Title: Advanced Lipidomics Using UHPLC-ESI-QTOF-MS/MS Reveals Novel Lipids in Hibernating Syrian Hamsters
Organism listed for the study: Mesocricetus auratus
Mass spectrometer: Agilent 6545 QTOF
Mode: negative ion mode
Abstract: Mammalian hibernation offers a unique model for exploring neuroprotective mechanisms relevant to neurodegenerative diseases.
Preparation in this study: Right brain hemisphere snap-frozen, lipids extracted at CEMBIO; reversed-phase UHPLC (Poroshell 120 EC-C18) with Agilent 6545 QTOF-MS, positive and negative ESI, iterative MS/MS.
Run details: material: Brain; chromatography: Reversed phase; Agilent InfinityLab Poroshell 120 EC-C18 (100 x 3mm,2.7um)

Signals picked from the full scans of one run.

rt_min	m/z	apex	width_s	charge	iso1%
2.05	664.419	1.1e3	4	1	48
2.05	379.247	5.5e2	9	-	-
2.05	367.249	5.5e2	7	-	-
2.05	345.242	4.9e2	9	-	-
2.05	343.247	2.0e3	8	-	-
2.05	522.283	8.9e2	4	1	31
2.05	448.315	4.8e2	7	-	-
2.06	369.264	1.3e3	10	-	-
2.06	394.296	5.8e2	5	-	-
2.07	496.268	6.9e2	5	-	-
2.07	325.238	4.9e2	7	-	-
2.08	352.285	2.7e3	5	1	32
2.08	299.252	8.8e2	10	-	-
2.09	650.403	2.5e3	4	1	36
2.09	531.330	6.6e2	3	-	-
2.10	459.332	7.1e2	12	-	-
2.11	388.252	1.2e3	6	-	-
2.11	500.277	1.0e3	4	1	32
2.11	116.928	6.7e2	7	-	-
2.11	735.334	6.7e2	4	-	-
2.11	312.254	5.6e2	4	-	-
2.11	592.325	1.4e3	6	-	-
2.11	578.309	1.3e3	6	1	41
2.11	593.316	7.8e2	7	-	-
2.11	344.249	5.4e2	10	-	-
2.12	429.299	1.4e3	5	1	36
2.12	380.280	6.6e2	5	-	-
2.12	408.291	5.7e2	4	-	-
2.13	367.285	8.6e2	6	-	-
2.13	664.347	7.0e2	6	-	-
2.13	382.295	6.8e2	6	-	-
2.14	594.340	9.4e2	4	1	46
2.14	608.322	6.6e2	7	-	-
2.14	405.286	6.4e2	8	-	-
2.14	607.359	5.6e2	6	-	-
2.16	483.273	7.5e2	4	-	-
2.16	299.258	1.5e3	4	-	-
2.16	509.290	6.3e2	6	-	-
2.16	463.305	5.7e2	7	-	-
2.17	638.330	1.5e3	6	1	34
